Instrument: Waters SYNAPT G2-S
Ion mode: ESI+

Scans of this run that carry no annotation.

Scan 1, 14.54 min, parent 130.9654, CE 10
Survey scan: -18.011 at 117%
	66.1132;100
	68.7055;100
	90.3583;100
	108.0919;100
	76.2493;100
	60.7375;93
	78.6501;93

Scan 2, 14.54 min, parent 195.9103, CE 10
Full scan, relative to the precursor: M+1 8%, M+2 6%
	180.1092;100
	96.9605;69
	115.9365;53
	99.9988;40
	117.9332;35
	125.9242;35
	144.0745;35
	122.0768;33
	127.8666;33

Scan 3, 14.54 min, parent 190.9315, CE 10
	131.9074;100
	57.9534;53
	54.0780;50
	140.1692;50

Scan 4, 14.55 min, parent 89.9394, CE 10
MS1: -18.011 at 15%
	54.7718;100
	59.2244;100
	65.2959;100
	66.3972;93

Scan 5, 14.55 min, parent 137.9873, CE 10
	52.8109;100
	108.7691;94
	67.8399;88
	72.7482;88
	83.3578;88
	84.6836;88
	117.3749;88
	72.8173;82
	91.5998;82
	96.4469;82
	112.6348;82
	116.4577;82
	117.3189;82

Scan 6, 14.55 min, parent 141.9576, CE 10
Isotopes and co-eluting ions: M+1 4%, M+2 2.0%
	125.9686;100
	77.3278;78
	134.7628;78
	63.0912;63
	117.9964;63
	69.7088;59
	109.5093;56
	109.4065;52

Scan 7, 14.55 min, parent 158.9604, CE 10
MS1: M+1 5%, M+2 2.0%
	96.9605;100
	77.4075;42
	84.1174;42
	151.7526;42
	84.6998;41
	50.2068;39
	78.7422;39
	81.8549;39
	83.9372;39
	91.6626;39
	152.5990;39

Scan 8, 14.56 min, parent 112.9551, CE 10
	77.4399;100
	93.1552;99
	77.1735;83
	108.1623;83
	53.2670;78
	62.5303;78
	66.4186;78
	73.5745;78
	110.1197;78

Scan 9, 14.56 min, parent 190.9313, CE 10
	67.3855;100
	93.1637;90
	50.8322;79
	90.4190;79
	93.8695;79
	106.6332;79
	108.0188;79
	152.0727;79
	72.2752;78
	75.4496;74

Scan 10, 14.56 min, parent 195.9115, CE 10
	71.2188;100
	123.4668;100
	155.0053;100
	177.9970;100
	72.4317;93
	106.7686;93
	117.9352;93

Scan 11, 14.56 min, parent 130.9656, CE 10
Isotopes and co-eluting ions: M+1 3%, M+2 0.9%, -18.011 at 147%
	67.2509;100
	52.8547;93
	59.4651;93
	67.2001;93

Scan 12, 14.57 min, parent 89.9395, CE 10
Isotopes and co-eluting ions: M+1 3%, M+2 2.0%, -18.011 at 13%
	53.8264;100
	69.5312;94
	85.8639;94
	69.0223;93
	57.7353;88

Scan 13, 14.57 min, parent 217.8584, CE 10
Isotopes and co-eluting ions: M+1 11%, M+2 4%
	136.9208;100
	118.9213;39
	187.8050;26
	170.1380;25
	192.0316;25

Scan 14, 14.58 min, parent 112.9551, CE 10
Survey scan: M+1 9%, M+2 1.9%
	77.8989;100
	63.6447;89
	68.5040;83
	69.0197;83
	77.3541;83
	72.2700;78

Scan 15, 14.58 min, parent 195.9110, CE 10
	117.9331;100
	96.9627;48
	98.1339;40
	129.9658;40
	186.7955;40
	59.0244;37
	117.9372;21

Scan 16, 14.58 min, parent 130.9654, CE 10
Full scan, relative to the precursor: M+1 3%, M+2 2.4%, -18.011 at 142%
	112.9533;100
	113.9584;66
	63.8996;37
	109.1104;37

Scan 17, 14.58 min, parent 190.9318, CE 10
	183.0259;100
	58.0030;93
	70.0230;93
	157.8210;93

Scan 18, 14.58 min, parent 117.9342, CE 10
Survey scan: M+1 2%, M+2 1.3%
	107.2707;100
	111.0929;95
	103.4847;85
	103.5016;80
	60.8029;75
	81.3912;75
	109.6302;75
	115.1415;75
	76.1345;70

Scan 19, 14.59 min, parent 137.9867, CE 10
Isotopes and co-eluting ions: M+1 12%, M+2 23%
	71.5010;100
	69.7519;94
	80.5597;94
	115.2072;94
	79.4555;88
	88.0960;88

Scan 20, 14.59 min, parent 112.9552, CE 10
	64.5124;100
	60.3563;94
	65.0948;94
	71.2524;94
	76.3508;94
	50.9825;88
	73.1140;88
	77.6022;88
	101.4662;88

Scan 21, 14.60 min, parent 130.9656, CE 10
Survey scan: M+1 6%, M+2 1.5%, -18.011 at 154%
	113.9631;100
	96.8955;59
	99.9581;56
	124.1331;56

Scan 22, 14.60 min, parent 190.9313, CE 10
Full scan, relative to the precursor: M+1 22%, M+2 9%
	112.9908;100
	80.3091;44
	51.1168;39
	59.3954;37
	60.4378;37
	155.2077;37
	164.8295;34
	166.4524;34

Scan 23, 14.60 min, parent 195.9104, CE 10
	76.0001;100
	171.9081;94
	189.8689;94
	95.8961;88
	133.9625;88
	175.8913;88

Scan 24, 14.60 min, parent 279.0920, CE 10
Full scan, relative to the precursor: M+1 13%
	279.0893;100
	201.0447;67
	170.8649;65
	202.0455;54
	200.8562;32
	200.8611;29
	222.8524;22
	108.1320;18
	125.9414;18
	172.8616;18
	234.1105;18
	67.9444;18
	55.0247;17
	115.8783;17
	193.1826;17

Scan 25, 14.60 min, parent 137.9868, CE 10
	55.9323;100
	60.9100;42
	98.9612;39
	78.9771;37

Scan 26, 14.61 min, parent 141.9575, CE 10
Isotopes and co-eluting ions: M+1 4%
	102.0116;100
	97.9702;68
	114.8933;65
	56.0213;48
	65.9933;48
	113.0805;48
	123.8541;48
	80.0821;45

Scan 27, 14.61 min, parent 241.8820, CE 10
	144.8632;100
	172.8621;87
	181.8375;82
	69.0789;73
	233.7514;69
	60.0276;64
	86.1135;64
	144.8675;51

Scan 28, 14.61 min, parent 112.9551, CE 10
	89.1624;100
	90.0541;100
	91.2620;100
	100.1620;100
	105.3863;100
	56.9902;99
	56.3210;93
	76.3157;93
	79.7246;93

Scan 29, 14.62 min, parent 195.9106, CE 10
	117.9296;100
	113.9369;94
	55.9330;86
	77.0260;83
	109.8847;83
	118.1299;78

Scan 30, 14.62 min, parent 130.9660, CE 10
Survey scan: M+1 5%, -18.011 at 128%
	63.1175;100
	65.4020;100
	123.9406;93
	53.9928;88

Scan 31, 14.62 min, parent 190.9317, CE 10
	142.9252;100
	132.9053;92
	112.0572;75
	62.0680;62
	108.9836;62

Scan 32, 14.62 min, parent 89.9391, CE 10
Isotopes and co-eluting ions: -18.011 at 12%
	79.9482;100
	76.1307;78
	85.5678;78

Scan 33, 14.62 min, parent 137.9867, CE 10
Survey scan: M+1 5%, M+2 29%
	84.5140;100
	81.7209;94
	68.5875;88
	123.0625;88
	87.6433;82

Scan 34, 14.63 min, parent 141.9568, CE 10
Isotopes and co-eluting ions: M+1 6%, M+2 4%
	59.2232;100
	103.9516;89
	83.1760;57
	70.3584;54
	101.8228;54
	58.5719;50
	75.8392;50
	96.2688;50

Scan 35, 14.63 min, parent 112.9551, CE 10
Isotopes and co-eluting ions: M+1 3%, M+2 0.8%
	51.4269;100
	68.1051;84
	56.7153;79
	80.3118;79
	102.9931;79
	56.7068;79
	55.3019;78
	78.7346;76
	54.4539;74
	59.7241;74
	66.5638;74
	68.2017;74
	90.8077;74

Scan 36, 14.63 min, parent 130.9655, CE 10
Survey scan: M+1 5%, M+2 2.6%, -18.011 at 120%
	89.9411;100
	69.0955;79
	114.9243;79
	107.9075;74

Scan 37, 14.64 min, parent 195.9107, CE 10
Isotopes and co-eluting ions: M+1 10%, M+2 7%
	187.8462;100
	111.0663;60
	96.9595;56
	187.7777;56

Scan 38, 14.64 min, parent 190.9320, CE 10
	135.0421;100
	94.0962;63
	117.1518;50
	129.0057;50

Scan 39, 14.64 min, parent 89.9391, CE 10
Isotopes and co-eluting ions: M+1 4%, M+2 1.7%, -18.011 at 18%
	56.7693;100
	71.3149;85
	50.7845;80
	65.2216;74
	50.7759;70
	63.7966;70
	73.4929;70
	76.5163;70

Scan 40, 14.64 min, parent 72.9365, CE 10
	54.4136;100

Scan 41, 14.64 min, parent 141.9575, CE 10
	51.5964;100
	89.2628;100
	83.3160;94
	63.9738;88
	89.6794;88
	115.4728;88
	121.6908;88
	125.4488;88

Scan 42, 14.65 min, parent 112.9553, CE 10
	90.7079;100
	98.1422;28
	74.6060;26
	79.9080;26
	104.2151;26
	104.7083;26
	63.7939;25
	102.5910;25

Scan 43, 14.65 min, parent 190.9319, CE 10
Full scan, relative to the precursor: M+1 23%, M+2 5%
	93.1067;100
	99.0583;100
	108.9726;100
	138.0183;93

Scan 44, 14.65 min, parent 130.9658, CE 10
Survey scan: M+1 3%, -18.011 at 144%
	56.1362;100
	58.3459;94
	80.7440;94
	52.3754;88
	59.2045;88
	76.1616;88
	57.8649;82
	82.5504;82
	91.2184;82
	105.5303;82
	113.9654;82

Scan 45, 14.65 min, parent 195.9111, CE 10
	113.9394;100
	52.2361;84
	71.1632;84
	155.5259;84
	50.3380;79
	67.8460;79
	102.8061;79
	113.9631;79
	169.3673;79
	79.8318;79
	118.2451;74
	150.8171;74
	175.5856;74

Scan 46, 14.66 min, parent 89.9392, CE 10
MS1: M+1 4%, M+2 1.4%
	78.9401;100
	68.5459;94
	73.3026;94
	64.7400;88

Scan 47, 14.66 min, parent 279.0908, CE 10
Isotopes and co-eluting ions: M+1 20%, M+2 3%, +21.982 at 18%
	279.0948;100
	200.8572;85
	213.8932;71
	201.0426;70
	151.9229;68
	172.8632;39
	201.0356;38
	189.8781;33
	201.0563;33
	156.8664;28
	171.8670;24
	130.0455;23
	173.0164;23
	195.9308;23
	121.1009;22
	150.9728;22
	245.8749;22
	120.1060;20
	125.8776;20

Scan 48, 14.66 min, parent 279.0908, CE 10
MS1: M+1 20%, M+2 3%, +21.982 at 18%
	210.1219;100
	202.0422;89
	171.0371;82
	150.9352;66
	168.9881;42
	102.9491;39
	270.0648;39
	105.1288;37

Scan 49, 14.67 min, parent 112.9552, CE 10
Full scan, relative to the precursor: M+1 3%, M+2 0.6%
	63.0204;100
	103.2617;100
	58.4866;98
	73.2311;94
	74.3118;94
	54.6218;88
	68.1945;88
	70.6737;88
	105.2308;88

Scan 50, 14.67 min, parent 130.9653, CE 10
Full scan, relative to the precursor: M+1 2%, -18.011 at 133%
	90.3859;100
	64.6923;75
	82.4206;75
	71.3247;70
	73.9451;70
	74.9077;70
	77.4185;70
	80.1466;70
	99.7826;70

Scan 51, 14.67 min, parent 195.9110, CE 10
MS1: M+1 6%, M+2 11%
	138.9609;100
	116.8295;40
	62.7396;35
	68.5969;35
	103.7240;35
	109.2903;35
	146.3659;35
	139.3192;33
	159.5085;33
